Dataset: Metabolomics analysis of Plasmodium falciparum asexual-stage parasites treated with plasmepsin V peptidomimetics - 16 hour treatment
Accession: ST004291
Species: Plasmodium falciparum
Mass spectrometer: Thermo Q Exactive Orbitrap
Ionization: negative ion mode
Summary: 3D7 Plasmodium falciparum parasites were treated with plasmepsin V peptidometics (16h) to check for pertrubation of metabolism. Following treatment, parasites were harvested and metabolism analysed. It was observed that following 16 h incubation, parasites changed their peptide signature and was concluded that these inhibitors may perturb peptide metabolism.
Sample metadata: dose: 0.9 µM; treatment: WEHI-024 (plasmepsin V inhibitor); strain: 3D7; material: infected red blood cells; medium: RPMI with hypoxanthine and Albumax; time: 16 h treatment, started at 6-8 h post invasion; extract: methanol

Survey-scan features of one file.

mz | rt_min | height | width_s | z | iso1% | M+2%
227.202 | 3.87 | 2.4e6 | 14 | 1 | 16 | -
267.233 | 3.87 | 5.0e5 | 15 | 1 | 20 | -
283.297 | 3.87 | 4.5e5 | 14 | - | - | -
255.261 | 3.87 | 4.3e5 | 12 | - | - | -
714.512 | 3.88 | 1.3e6 | 27 | - | - | -
717.530 | 3.88 | 1.1e6 | 31 | - | - | -
239.129 | 3.88 | 8.2e5 | 13 | 1 | 10 | -
744.555 | 3.88 | 6.4e5 | 34 | - | - | -
225.185 | 3.88 | 4.1e5 | 16 | - | - | -
818.558 | 3.90 | 3.1e6 | 32 | 1 | 53 | -
738.509 | 3.90 | 2.0e6 | 29 | - | - | -
647.619 | 3.90 | 1.1e6 | 20 | - | - | -
844.573 | 3.90 | 1.0e6 | 32 | - | - | -
221.155 | 3.90 | 9.5e5 | 11 | 1 | 16 | -
213.186 | 3.90 | 4.9e5 | 13 | - | - | -
293.176 | 3.91 | 1.5e7 | 13 | 1 | 18 | 2
820.572 | 3.91 | 4.8e6 | 33 | - | - | -
740.523 | 3.91 | 1.3e6 | 32 | - | - | -
842.558 | 3.91 | 1.1e6 | 31 | 1 | 57 | -
241.072 | 3.91 | 7.9e5 | 18 | 2 | 33 | -
716.525 | 3.93 | 2.7e6 | 32 | - | - | -
199.170 | 3.93 | 2.4e6 | 13 | 1 | 14 | -
846.589 | 3.93 | 1.4e6 | 32 | - | - | -
848.604 | 3.93 | 1.2e6 | 24 | 1 | 40 | -
767.545 | 3.93 | 8.4e5 | 29 | - | - | -
822.581 | 3.93 | 8.4e5 | 31 | - | - | -
236.105 | 3.93 | 7.5e5 | 13 | 1 | 11 | -
743.544 | 3.93 | 4.3e5 | 30 | - | - | -
618.584 | 3.93 | 3.8e5 | 16 | - | - | -
715.517 | 3.94 | 5.9e5 | 27 | - | - | -
794.558 | 3.98 | 1.0e6 | 29 | - | - | -
902.540 | 3.99 | 4.4e5 | 33 | - | - | -
821.576 | 4.01 | 2.4e6 | 30 | - | - | -
211.170 | 4.01 | 6.5e5 | 12 | 1 | 22 | -
336.327 | 4.02 | 7.7e6 | 36 | - | - | -
171.139 | 4.02 | 2.6e6 | 18 | 1 | 12 | -
904.555 | 4.02 | 6.3e5 | 38 | - | - | -
874.677 | 4.02 | 4.9e5 | 47 | - | - | -
795.563 | 4.02 | 4.6e5 | 27 | 1 | 39 | -
197.155 | 4.04 | 4.7e5 | 13 | - | - | -
185.155 | 4.05 | 7.1e5 | 12 | 1 | 17 | -
183.139 | 4.07 | 1.2e6 | 14 | 1 | 12 | -
398.328 | 4.08 | 7.1e5 | 42 | 1 | 25 | -
157.123 | 4.11 | 2.4e7 | 10 | 1 | 10 | 1
337.331 | 4.11 | 1.7e6 | 41 | - | - | -
873.674 | 4.11 | 8.0e5 | 47 | - | - | -
763.565 | 4.13 | 1.8e6 | 33 | - | - | -
205.160 | 4.13 | 1.2e6 | 27 | 1 | 17 | -
209.095 | 4.16 | 4.8e5 | 9 | - | - | -
177.092 | 4.19 | 4.6e5 | 24 | - | - | -
169.123 | 4.22 | 3.9e5 | 20 | - | - | -
764.573 | 4.24 | 4.9e5 | 20 | - | - | -
735.532 | 4.24 | 4.0e5 | 25 | - | - | -
612.390 | 4.25 | 3.9e5 | 17 | - | - | -
143.108 | 4.27 | 9.9e6 | 17 | 1 | 8 | -
343.130 | 4.30 | 3.7e5 | 15 | - | - | -
486.344 | 4.31 | 8.2e5 | 17 | - | - | -
488.359 | 4.31 | 5.4e5 | 20 | 1 | 30 | -
500.278 | 4.31 | 5.2e5 | 15 | 1 | 30 | -
208.062 | 4.33 | 2.9e6 | 10 | 1 | 12 | -
164.072 | 4.34 | 3.5e5 | 11 | - | - | -
224.093 | 4.36 | 1.3e6 | 10 | 1 | 12 | -
582.341 | 4.36 | 1.2e6 | 18 | 1 | 32 | -
584.357 | 4.37 | 2.7e6 | 19 | 1 | 31 | -
478.294 | 4.37 | 7.0e5 | 15 | 1 | 24 | -
448.307 | 4.37 | 4.9e5 | 11 | 1 | 38 | -
668.340 | 4.37 | 3.5e5 | 17 | 1 | 40 | -
284.114 | 4.39 | 5.6e5 | 9 | 1 | 17 | -
155.108 | 4.40 | 7.5e5 | 18 | 1 | 16 | -
391.285 | 4.40 | 7.1e5 | 12 | 1 | 27 | -
460.328 | 4.40 | 6.7e5 | 18 | 1 | 27 | -
580.326 | 4.40 | 5.4e5 | 16 | 1 | 26 | -
242.176 | 4.40 | 4.0e5 | 8 | - | - | -
556.326 | 4.42 | 2.9e6 | 16 | 1 | 27 | -
452.281 | 4.44 | 4.6e5 | 16 | 1 | 27 | -
640.309 | 4.45 | 3.7e5 | 15 | - | - | -
335.101 | 4.47 | 4.4e5 | 9 | 1 | 24 | -
129.092 | 4.48 | 4.9e6 | 6 | 1 | 8 | -
313.119 | 4.48 | 4.5e6 | 9 | 1 | 20 | 2
255.114 | 4.50 | 8.6e5 | 8 | 1 | 21 | -
268.083 | 4.50 | 5.9e5 | 6 | 1 | 7 | -
331.130 | 4.50 | 5.7e5 | 10 | 1 | 14 | -
187.134 | 4.56 | 6.0e5 | 7 | - | - | -
187.007 | 4.56 | 5.2e5 | 39 | - | - | -
713.475 | 4.57 | 1.1e6 | 21 | 1 | 29 | 40
237.125 | 4.59 | 6.6e5 | 7 | 1 | 17 | 7
178.051 | 4.60 | 4.4e6 | 6 | 1 | 9 | -
739.500 | 4.60 | 3.0e6 | 7 | 1 | 43 | -
677.499 | 4.60 | 2.9e6 | 7 | 1 | 40 | 12
134.061 | 4.60 | 9.7e5 | 6 | - | - | -
171.103 | 4.60 | 5.9e5 | 12 | 1 | 7 | -
115.076 | 4.62 | 1.0e7 | 5 | 1 | 8 | -
240.088 | 4.62 | 1.2e6 | 5 | 1 | 15 | -
254.103 | 4.62 | 1.1e6 | 5 | - | - | -
407.280 | 4.62 | 9.9e5 | 5 | 1 | 25 | -
464.301 | 4.62 | 6.3e5 | 5 | 1 | 33 | -
173.118 | 4.62 | 3.7e5 | 5 | - | - | -
451.329 | 4.64 | 2.8e7 | 5 | 1 | 27 | 4
513.329 | 4.64 | 1.6e7 | 5 | 1 | 38 | 9
487.306 | 4.64 | 5.7e6 | 5 | 1 | 27 | 33
238.072 | 4.64 | 2.5e6 | 5 | 1 | 12 | -
233.103 | 4.64 | 1.1e6 | 4 | - | - | -
473.311 | 4.64 | 1.0e6 | 5 | 1 | 30 | -
391.151 | 4.64 | 9.7e5 | 4 | - | - | -
528.267 | 4.64 | 7.6e5 | 4 | - | - | -
317.114 | 4.64 | 6.9e5 | 4 | - | - | -
187.098 | 4.64 | 6.2e5 | 5 | - | - | -
157.087 | 4.64 | 6.1e5 | 5 | - | - | -
298.190 | 4.64 | 5.2e5 | 5 | - | - | -
210.077 | 4.64 | 5.0e5 | 5 | - | - | -
306.076 | 4.64 | 4.8e5 | 3 | - | - | -
535.312 | 4.64 | 4.2e5 | 5 | 1 | 30 | -
495.293 | 4.64 | 4.1e5 | 5 | - | - | -
225.161 | 4.65 | 1.2e7 | 11 | 1 | 13 | 1
371.219 | 4.65 | 1.2e6 | 4 | - | - | -
180.066 | 4.65 | 4.7e5 | 5 | - | - | -
152.072 | 4.65 | 4.5e5 | 6 | - | - | -
185.106 | 4.65 | 4.5e5 | 4 | - | - | -
267.114 | 4.70 | 4.7e5 | 46 | 1 | 24 | -
145.984 | 4.73 | 9.3e5 | 61 | - | - | -
335.900 | 4.73 | 6.0e5 | 118 | - | - | -
165.019 | 4.73 | 4.2e5 | 29 | - | - | -
188.971 | 4.76 | 3.6e5 | 6 | - | - | -
207.953 | 4.81 | 3.6e5 | 136 | - | - | -
162.960 | 4.82 | 8.5e6 | 55 | - | - | -
268.924 | 4.82 | 2.8e6 | 91 | - | - | -
401.871 | 4.85 | 7.3e5 | 165 | - | - | -
228.956 | 4.85 | 5.8e5 | 123 | - | - | -
246.942 | 4.88 | 6.0e5 | 138 | - | - | -
122.968 | 4.90 | 1.9e7 | 156 | 1 | 1 | -
188.939 | 4.91 | 3.5e7 | 155 | 1 | 3 | -
294.904 | 4.91 | 1.8e7 | 137 | 1 | 4 | -
334.896 | 4.91 | 1.4e7 | 140 | - | - | -
166.957 | 4.91 | 7.7e6 | 180 | - | - | -
228.932 | 4.93 | 3.1e7 | 133 | 1 | 3 | -
272.922 | 4.93 | 2.8e6 | 132 | - | - | -
440.887 | 4.93 | 8.3e5 | 132 | - | - | -
400.868 | 4.95 | 1.3e7 | 177 | - | - | -
462.868 | 4.98 | 4.3e5 | 126 | - | - | -
296.908 | 4.99 | 3.6e5 | 112 | - | - | -
440.860 | 5.01 | 3.8e6 | 177 | - | - | -
506.832 | 5.01 | 2.9e6 | 177 | 1 | 8 | -
612.798 | 5.01 | 2.6e6 | 177 | - | - | -
484.850 | 5.01 | 1.6e6 | 178 | - | - | -
312.914 | 5.02 | 6.1e6 | 159 | - | - | -
378.886 | 5.02 | 1.9e6 | 132 | - | - | -
356.904 | 5.02 | 1.1e6 | 126 | - | - | -
96.988 | 5.02 | 6.2e5 | 133 | - | - | -
230.936 | 5.07 | 5.2e5 | 108 | - | - | -
190.944 | 5.07 | 5.2e5 | 107 | - | - | -
336.899 | 5.10 | 4.4e5 | 128 | - | - | -
347.886 | 5.17 | 3.8e6 | 176 | - | - | -
348.388 | 5.20 | 4.5e5 | 172 | - | - | -
367.882 | 5.24 | 2.8e6 | 176 | - | - | -
546.823 | 5.26 | 1.0e6 | 177 | - | - | -
389.877 | 5.28 | 4.1e5 | 172 | - | - | -
116.929 | 5.34 | 4.1e5 | 85 | - | - | -
314.900 | 5.47 | 4.7e5 | 133 | - | - | -
250.940 | 5.54 | 4.6e5 | 128 | - | - | -
176.976 | 5.86 | 3.9e5 | 59 | - | - | -
1036.656 | 5.86 | 3.6e5 | 153 | - | - | -
138.056 | 5.96 | 4.1e5 | 18 | - | - | -
875.686 | 6.05 | 5.2e5 | 137 | - | - | -
115.001 | 6.13 | 6.2e5 | 106 | - | - | -
824.727 | 6.20 | 1.8e6 | 175 | - | - | -
930.692 | 6.34 | 1.0e6 | 174 | - | - | -
718.762 | 6.42 | 8.8e5 | 173 | 1 | 14 | -
579.811 | 6.42 | 5.9e5 | 162 | - | - | -
685.778 | 6.52 | 5.2e5 | 145 | - | - | -
738.760 | 6.55 | 4.5e5 | 143 | - | - | -
665.779 | 6.70 | 5.7e5 | 136 | - | - | -
1014.674 | 6.81 | 3.6e5 | 172 | - | - | -
791.743 | 7.00 | 3.6e5 | 129 | - | - | -
632.795 | 7.20 | 3.8e5 | 134 | - | - | -
771.745 | 7.23 | 3.7e5 | 123 | 1 | 18 | -
559.815 | 7.30 | 6.3e5 | 143 | - | - | -
293.176 | 7.46 | 1.2e6 | 53 | - | - | -
221.082 | 7.49 | 5.6e5 | 26 | - | - | -
149.995 | 7.52 | 8.7e5 | 113 | - | - | -
109.004 | 7.52 | 6.0e5 | 146 | - | - | -
311.169 | 7.52 | 4.1e5 | 35 | 1 | 21 | -
116.935 | 7.54 | 3.8e5 | 29 | - | - | -
154.087 | 7.56 | 1.0e6 | 11 | 1 | 11 | -
248.080 | 7.57 | 3.8e6 | 8 | 2 | 30 | -
193.051 | 7.57 | 2.5e6 | 6 | 1 | 10 | -
143.108 | 7.57 | 2.1e6 | 25 | 1 | 10 | -
584.357 | 7.57 | 6.5e5 | 8 | 1 | 27 | -
114.936 | 7.57 | 5.4e5 | 31 | - | - | -
234.064 | 7.57 | 5.0e5 | 5 | - | - | -
115.076 | 7.59 | 2.8e6 | 5 | - | - | -
241.072 | 7.59 | 1.7e6 | 7 | 2 | 19 | -
391.285 | 7.59 | 1.4e6 | 5 | 1 | 26 | -
556.326 | 7.59 | 1.1e6 | 5 | 1 | 19 | -
183.103 | 7.59 | 8.9e5 | 4 | - | - | -
91.022 | 7.59 | 7.7e5 | 8 | - | - | -
342.141 | 7.59 | 7.4e5 | 4 | - | - | -
599.321 | 7.59 | 5.7e5 | 4 | - | - | -
110.025 | 7.59 | 4.6e5 | 4 | - | - | -
240.088 | 7.59 | 4.4e5 | 5 | - | - | -
247.072 | 7.59 | 4.3e5 | 8 | - | - | -
